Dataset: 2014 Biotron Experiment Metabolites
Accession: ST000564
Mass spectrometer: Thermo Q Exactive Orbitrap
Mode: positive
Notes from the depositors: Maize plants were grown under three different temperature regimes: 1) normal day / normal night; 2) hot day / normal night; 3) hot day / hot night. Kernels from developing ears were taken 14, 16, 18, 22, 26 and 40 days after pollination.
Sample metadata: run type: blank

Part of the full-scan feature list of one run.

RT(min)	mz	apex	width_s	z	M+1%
9.09	184.1336	2.4e5	4	-	-
9.09	331.2087	1.2e5	6	1	21
9.10	111.5372	1.7e5	166	-	-
9.10	245.0455	6.5e4	88	-	-
9.10	179.0640	5.6e4	21	-	-
9.10	285.1307	4.9e4	10	-	-
9.10	167.1070	3.9e4	9	-	-
9.11	90.0089	4.4e4	5	-	-
9.11	110.0083	4.0e4	18	-	-
9.12	94.5463	1.2e5	8	-	-
9.12	122.5623	4.0e4	10	-	-
9.13	123.0554	4.2e4	16	-	-
9.13	110.0175	3.8e4	3	-	-
9.14	111.0669	7.3e4	96	-	-
9.14	99.0144	7.1e4	4	-	-
9.14	221.6094	4.1e4	6	-	-
9.15	129.1277	1.6e5	8	-	-
9.15	104.5324	6.3e4	12	-	-
9.15	84.9601	4.9e4	64	-	-
9.15	127.0868	4.9e4	2	-	-
9.15	153.0549	4.6e4	13	-	-
9.16	207.1592	7.6e4	4	-	-
9.16	229.1410	7.0e4	5	-	-
9.16	224.1857	4.7e4	3	-	-
9.16	252.2168	3.7e4	5	-	-
9.17	110.5191	1.3e5	6	-	-
9.17	83.0811	9.2e4	4	-	-
9.17	385.2200	3.6e4	5	-	-
9.18	111.0557	8.2e4	60	-	-
9.18	345.2272	4.2e4	6	-	-
9.19	127.0868	5.9e4	2	-	-
9.19	83.0407	9.1e4	5	-	-
9.19	90.0089	3.8e4	4	-	-
9.20	70.0132	1.3e5	17	-	-
9.20	112.5203	5.5e4	9	-	-
9.20	139.1120	3.8e4	5	-	-
9.21	123.0547	3.7e4	7	-	-
9.21	153.5782	5.6e4	4	-	-
9.21	162.0021	4.1e4	17	-	-
9.22	99.0144	8.6e4	1	-	-
9.22	145.1226	7.6e4	8	-	-
9.22	151.0054	3.7e4	7	-	-
9.22	109.9899	3.7e4	10	-	-
9.23	73.5324	7.7e4	10	-	-
9.23	154.0134	9.8e4	149	-	-
9.24	124.5439	3.0e5	214	-	-
9.24	151.0226	1.7e5	6	-	-
9.24	94.5463	1.3e5	10	-	-
9.24	122.5833	4.9e4	8	-	-
9.24	83.0528	7.9e4	6	-	-
9.24	104.5324	6.4e4	12	-	-
9.25	140.0109	3.6e5	390	-	-
9.25	251.1733	4.7e4	3	-	-
9.25	90.0087	5.0e4	3	-	-
9.25	201.1125	5.0e4	4	-	-
9.26	83.0525	8.2e4	3	-	-
9.26	83.0809	1.0e5	4	-	-
9.26	112.5202	5.2e4	6	-	-
9.26	329.1569	3.9e4	4	-	-
9.27	102.0068	1.3e5	7	-	-
9.27	99.0144	7.4e4	5	-	-
9.27	83.0451	4.4e4	20	-	-
9.28	83.0412	9.2e4	3	-	-
9.28	264.1573	5.2e4	14	-	-
9.28	106.0044	5.0e4	192	-	-
9.29	263.1252	7.3e4	4	-	-
9.29	90.0089	4.2e4	5	-	-
9.30	177.1276	6.7e4	5	-	-
9.30	556.3255	3.7e4	7	-	-
9.31	94.5463	1.1e5	8	-	-
9.31	159.1171	3.8e4	4	-	-
9.32	279.1568	6.9e4	25	-	-
9.33	269.1359	1.5e5	15	-	-
9.33	209.0428	1.5e5	289	-	-
9.33	102.0230	9.7e4	6	-	-
9.34	226.0124	8.7e4	349	-	-
9.34	127.1122	8.3e4	9	-	-
9.34	175.5732	2.5e5	4	2	24
9.34	103.0377	1.1e5	105	-	-
9.34	127.0870	6.1e4	6	-	-
9.34	122.5830	4.1e4	24	-	-
9.34	268.0857	4.0e4	4	-	-
9.35	155.0600	3.9e5	4	2	16
9.35	199.1306	1.0e5	4	-	-
9.35	189.1126	3.8e4	4	-	-
9.35	177.1488	5.5e4	4	-	-
9.36	89.0088	3.9e4	6	-	-
9.37	131.5738	3.9e4	28	-	-
9.37	142.0976	2.2e5	54	-	-
9.37	99.0143	6.2e4	2	-	-
9.39	208.1311	2.9e5	13	1	15
9.39	186.1490	2.1e5	12	-	-
9.39	127.0868	4.8e4	2	-	-
9.39	209.9461	9.3e4	278	-	-
9.39	83.0528	7.4e4	2	-	-
9.41	137.5297	5.9e4	20	-	-
9.41	90.0088	4.2e4	4	-	-
9.41	99.0143	6.3e4	2	-	-
9.41	104.5321	5.0e4	1	-	-
9.42	127.0869	5.8e4	2	-	-
9.42	123.5508	6.0e4	18	-	-
9.44	102.0612	1.2e5	5	-	-
9.45	90.5073	8.1e4	4	-	-
9.45	132.0355	6.3e4	10	-	-
9.45	70.0132	1.0e5	3	-	-
9.46	183.9892	7.5e4	57	-	-
9.46	83.0808	9.9e4	5	-	-
9.46	83.0526	8.0e4	2	-	-
9.46	162.0020	3.8e4	4	-	-
9.47	99.0144	6.4e4	3	-	-
9.47	90.0088	3.8e4	4	-	-
9.47	183.0781	9.5e4	3	-	-
9.48	72.0816	3.0e5	62	-	-
9.48	168.0104	4.9e4	115	-	-
9.48	125.0455	4.5e4	11	-	-
9.48	126.5425	3.6e4	5	-	-
9.49	90.5073	8.2e4	3	-	-
9.50	112.5201	4.6e4	7	-	-
9.50	122.5124	4.0e4	6	-	-
9.50	250.1410	1.1e5	4	1	23
9.50	208.1545	7.6e4	7	-	-
9.50	201.1124	5.7e4	4	-	-
9.51	191.1278	2.8e5	9	-	-
9.51	94.5465	1.3e5	12	-	-
9.51	70.0132	1.2e5	6	-	-
9.51	83.0409	1.1e5	13	-	-
9.51	236.1857	5.1e4	3	-	-
9.51	172.1528	3.8e4	13	-	-
9.51	228.1596	5.2e4	3	-	-
9.52	119.0258	5.9e4	47	-	-
9.52	266.1725	5.8e4	5	-	-
9.52	212.0323	5.0e4	193	-	-
9.52	122.5327	3.7e4	7	-	-
9.53	211.1695	2.7e5	3	1	17
9.53	226.0502	8.8e4	233	-	-
9.53	127.0869	6.0e4	7	-	-
9.53	274.2379	5.6e4	3	-	-
9.53	175.0937	5.3e4	3	-	-
9.53	267.1359	5.3e4	3	-	-
9.53	255.1313	3.9e4	3	-	-
9.53	94.5464	1.1e5	4	-	-
9.55	162.0018	3.6e4	5	-	-
9.56	101.0605	1.1e5	11	-	-
9.56	112.0398	5.8e4	14	-	-
9.56	99.0144	5.8e4	3	-	-
9.57	131.1069	4.7e4	3	-	-
9.57	213.1097	4.8e5	8	1	9
9.58	82.0228	1.5e5	20	-	-
9.58	192.0619	7.6e4	240	-	-
9.58	91.5051	4.4e4	13	-	-
9.59	94.5467	1.2e5	5	-	-
9.59	198.1491	1.0e5	5	-	-
9.59	114.0175	8.2e4	16	-	-
9.59	389.2515	6.5e4	6	-	-
9.59	238.1414	4.2e4	4	-	-
9.60	216.1594	1.7e5	4	1	13
9.60	83.0528	1.0e5	3	-	-
9.60	384.2953	3.7e4	6	-	-
9.60	224.1619	9.4e4	3	-	-
9.60	90.5074	8.0e4	10	-	-
9.60	127.0869	6.1e4	4	-	-
9.60	205.1315	4.8e4	4	-	-
9.60	112.5201	4.2e4	5	-	-
9.61	165.0416	1.6e5	199	-	-
9.61	202.1802	1.1e5	3	-	-
9.62	102.0611	1.1e5	6	-	-
9.62	110.0174	4.1e4	3	-	-
9.62	239.1254	3.7e4	6	-	-
9.62	83.0806	8.2e4	4	-	-
9.62	220.1310	6.6e4	4	-	-
9.62	90.0089	4.2e4	14	-	-
9.63	381.1348	7.0e4	4	-	-
9.63	218.2116	5.4e4	3	-	-
9.64	94.5464	1.4e5	6	-	-
9.64	127.0869	6.6e4	3	-	-
9.65	170.1253	3.7e4	3	-	-
9.66	130.1229	3.6e4	16	-	-
9.66	83.0439	5.4e4	4	-	-
9.66	123.0535	4.6e4	33	-	-
9.67	82.0198	3.9e4	13	-	-
9.68	207.1242	5.5e4	8	-	-
9.69	83.0813	1.0e5	3	-	-
9.69	112.5201	4.9e4	5	-	-
9.69	94.5464	1.2e5	11	-	-
9.69	102.0459	1.1e5	6	-	-
9.69	222.1467	8.0e4	3	-	-
9.69	200.1647	4.6e4	4	-	-
9.69	122.5626	3.8e4	6	-	-
9.70	83.0696	1.0e5	7	-	-
9.70	138.0663	5.5e4	35	-	-
9.71	102.0232	1.3e5	12	-	-
9.71	122.5329	4.3e4	6	-	-
9.71	110.0084	4.3e4	10	-	-
9.71	110.0175	3.7e4	8	-	-
9.71	192.9986	3.6e4	2	-	-
9.71	70.0132	1.3e5	53	-	-
9.71	90.5073	7.9e4	4	-	-
9.72	323.9314	5.4e4	137	-	-
9.72	112.5202	3.8e4	3	-	-
9.73	126.0058	4.6e4	24	-	-
9.74	122.5124	4.2e4	19	-	-
9.74	204.0870	3.0e5	30	-	-
9.74	242.1309	6.3e4	14	-	-
9.76	99.0144	6.4e4	7	-	-
9.76	122.5843	4.0e4	6	-	-
9.77	90.5073	9.1e4	2	-	-
9.78	265.1889	6.9e4	4	-	-
9.78	156.0679	5.0e4	2	-	-
9.78	100.0336	6.3e4	31	-	-
9.79	539.7003	4.2e4	3	-	-
9.79	112.5202	4.6e4	4	-	-
9.79	91.0250	4.2e4	9	-	-
9.79	161.0963	3.7e4	4	-	-
9.80	243.2069	6.2e4	4	-	-
9.80	122.5326	4.0e4	4	-	-
9.80	198.1491	2.6e5	4	1	12
9.81	220.1313	4.2e5	4	1	14
9.82	94.5466	1.1e5	4	-	-
9.82	293.1723	3.7e4	18	-	-
9.83	147.0625	2.1e5	8	-	-
9.83	132.0356	6.6e4	6	-	-
9.83	156.0680	4.8e4	8	-	-
9.83	217.0813	4.4e4	8	-	-
9.83	102.0133	3.6e4	11	-	-
9.84	110.0332	3.6e4	3	-	-
9.85	147.0625	2.0e5	7	-	-
9.85	102.0457	1.3e5	8	-	-
9.85	94.5464	1.2e5	3	-	-
9.85	127.0870	6.4e4	15	-	-
9.85	123.0556	5.3e4	30	-	-
9.86	109.0423	6.0e4	24	-	-
9.86	147.5642	4.9e4	2	-	-
9.87	167.5757	2.1e5	14	2	22
9.87	112.5202	5.0e4	8	-	-
9.87	164.0671	3.6e4	25	-	-
9.87	146.0603	5.2e4	8	-	-
9.88	104.0712	1.2e5	539	-	-
9.88	293.1174	3.7e4	8	-	-
9.88	99.0144	5.8e4	3	-	-
9.88	252.0906	5.5e4	13	-	-
9.88	83.0770	4.2e4	8	-	-
9.89	167.1182	2.1e5	6	-	-
9.89	149.0598	9.0e4	4	-	-
9.89	211.0968	1.1e5	4	-	-
9.89	166.0523	5.9e4	4	-	-
9.89	125.0457	4.0e4	3	-	-
9.91	122.5328	4.0e4	6	-	-
9.91	83.0529	1.0e5	6	-	-
9.92	94.5463	1.3e5	6	-	-
9.92	110.0174	3.7e4	4	-	-
9.93	265.1408	6.6e4	4	-	-
9.94	83.5175	7.0e4	42	-	-
9.95	215.1279	7.0e4	4	-	-
9.95	90.0089	4.2e4	9	-	-
9.96	102.0456	1.1e5	3	-	-
9.96	126.5425	4.0e4	9	-	-
9.96	110.0084	3.6e4	8	-	-
9.97	109.1018	4.3e4	13	-	-
9.97	83.0814	1.1e5	1	-	-
9.97	83.0528	9.6e4	4	-	-
9.98	123.5455	9.1e4	127	-	-
9.98	173.1174	4.1e4	13	-	-
9.98	182.5810	3.8e4	4	-	-
9.99	82.0228	1.4e5	40	-	-
9.99	102.0068	1.2e5	9	-	-
9.99	83.0408	1.0e5	2	-	-
9.99	162.0677	6.0e4	4	-	-
9.99	122.5112	4.8e4	18	-	-
9.99	133.5303	4.5e4	4	-	-
10.00	91.0250	3.9e4	4	-	-
10.00	187.0968	3.6e4	9	-	-
10.01	102.0455	1.1e5	2	-	-
10.01	171.1380	4.5e4	6	-	-
10.01	111.0669	9.1e4	48	-	-
10.01	122.5622	4.2e4	6	-	-
10.02	81.5183	1.7e5	1	-	-
10.04	112.5200	4.6e4	5	-	-
10.05	81.5175	1.1e5	2	-	-
10.05	83.0527	9.8e4	2	-	-
10.05	164.0796	4.6e4	14	-	-
10.05	83.0456	4.3e4	11	-	-
10.05	127.0869	7.3e4	5	-	-
10.05	138.0663	5.6e4	6	-	-
10.06	94.5463	1.2e5	6	-	-
10.06	112.5202	4.3e4	4	-	-
10.06	125.0457	3.8e4	5	-	-
10.06	89.5072	4.8e5	3	-	-
10.06	447.2932	5.4e4	7	-	-
10.06	83.0448	5.3e4	9	-	-
10.07	350.2304	3.9e4	6	-	-
10.07	83.0526	1.1e5	2	-	-
10.07	83.0690	1.1e5	2	-	-
10.07	442.3376	5.7e4	5	-	-
10.08	342.2637	5.0e4	5	-	-
10.08	356.9096	4.3e4	22	-	-
10.09	83.0808	1.3e5	8	-	-
10.09	102.0612	1.1e5	10	-	-
10.10	94.5464	1.2e5	4	-	-
10.10	104.5324	6.6e4	9	-	-
10.10	201.1680	5.5e4	13	-	-
10.11	222.1466	4.4e5	14	-	-
10.11	152.0168	7.3e4	7	-	-
10.12	102.0076	1.1e5	22	-	-
10.12	99.0144	5.5e4	3	-	-
10.12	90.0089	4.3e4	5	-	-
10.13	94.5466	1.1e5	5	-	-
10.14	264.1573	1.4e5	4	-	-
10.14	242.1748	7.3e4	3	-	-
10.14	238.1207	3.9e4	11	-	-
10.14	191.1044	3.7e4	23	-	-
10.15	200.1646	3.8e5	14	-	-
10.15	194.1180	9.9e4	324	-	-
10.15	111.0669	8.8e4	14	-	-
10.16	212.1649	1.0e5	3	-	-
10.16	252.1569	6.8e4	3	-	-
10.16	223.1498	6.8e4	12	-	-
10.16	230.1751	2.6e5	4	1	10
10.16	95.0445	1.8e5	249	-	-
10.16	112.0428	3.8e4	2	-	-
10.16	146.4996	3.7e4	10	-	-
10.16	245.2224	3.7e4	12	-	-
10.17	169.1225	1.1e5	29	-	-
10.17	122.5624	4.9e4	10	-	-
10.17	109.5247	4.6e4	14	-	-
10.17	90.0088	4.4e4	4	-	-
10.18	151.1120	9.2e4	26	-	-
10.18	94.5464	1.6e5	3	-	-
10.18	99.0142	4.5e4	2	-	-
10.19	90.5074	9.6e4	10	-	-
10.19	119.0859	5.1e4	10	-	-
10.19	122.5330	3.7e4	8	-	-
10.19	131.5738	3.6e4	6	-	-
10.19	125.0457	5.3e4	3	-	-
10.20	238.1776	1.3e5	3	-	-
10.20	216.1962	2.0e5	4	-	-
10.20	83.0530	1.0e5	7	-	-
10.22	132.0355	5.7e4	9	-	-
10.24	225.1122	3.6e4	2	-	-
10.24	94.5466	1.2e5	5	-	-
10.24	123.0556	5.0e4	34	-	-
10.25	101.0606	6.1e4	6	-	-
10.26	315.1137	1.8e5	3	1	15
10.26	90.0089	3.9e4	2	-	-
10.26	99.0448	3.6e4	9	-	-
10.27	142.0976	1.6e5	4	-	-
10.27	102.0673	8.7e4	1	-	-
10.28	94.5462	1.4e5	2	-	-
10.28	112.5202	5.0e4	4	-	-
10.28	323.2192	4.0e4	12	-	-
10.28	183.1334	3.6e4	21	-	-
10.29	173.5758	5.5e4	4	-	-
10.30	90.0087	4.1e4	5	-	-
10.30	125.0455	3.9e4	2	-	-
10.30	219.1470	1.2e5	4	-	-
10.30	153.0626	7.2e4	4	-	-
10.30	197.1652	7.1e4	4	-	-
10.31	112.5200	4.9e4	2	-	-
10.32	99.0144	6.4e4	8	-	-
10.32	236.2224	5.8e4	3	-	-
10.32	173.1538	5.5e4	6	-	-
10.33	102.0457	1.1e5	12	-	-
10.33	156.0862	1.0e5	4	-	-
10.33	104.5324	6.0e4	9	-	-
10.33	115.1122	1.2e5	5	-	-
10.34	208.1911	1.1e5	4	-	-
10.34	156.1384	4.0e4	4	-	-
10.34	123.5508	7.6e4	48	-	-
10.34	115.0160	5.6e4	32	-	-
10.34	122.5623	4.4e4	14	-	-
10.35	90.5074	8.2e4	8	-	-
10.35	141.1277	4.2e4	5	-	-
10.35	94.5463	1.2e5	8	-	-
10.37	112.5201	4.7e4	2	-	-
10.37	142.0977	1.7e5	28	-	-
10.37	214.1804	4.6e4	3	-	-
10.38	94.5473	9.0e4	3	-	-
10.38	99.0144	7.4e4	9	-	-
10.38	236.1620	6.3e4	4	-	-
10.38	83.0811	1.3e5	11	-	-
10.40	82.0198	3.9e4	13	-	-
10.42	112.5202	5.1e4	3	-	-
10.42	104.5323	4.4e4	2	-	-
10.42	90.0089	4.1e4	4	-	-
10.43	229.0506	6.7e4	19	-	-
10.43	207.0688	4.7e4	7	-	-
10.46	89.5073	4.8e5	6	-	-
10.46	164.0381	5.4e4	16	-	-
10.47	70.0132	9.1e4	23	-	-
10.47	311.1467	4.4e4	9	-	-
10.48	94.5464	1.3e5	4	-	-
10.48	130.5220	6.1e4	44	-	-
10.48	212.1649	1.1e5	4	-	-
10.48	175.0937	4.3e4	7	-	-
10.49	234.1467	1.8e5	4	-	-
10.49	83.0529	1.3e5	5	-	-
10.49	102.0233	1.0e5	9	-	-
10.49	101.0606	6.1e4	10	-	-
10.50	83.0408	1.2e5	12	-	-
10.50	500.3790	5.3e4	6	-	-
10.50	122.5328	3.8e4	5	-	-
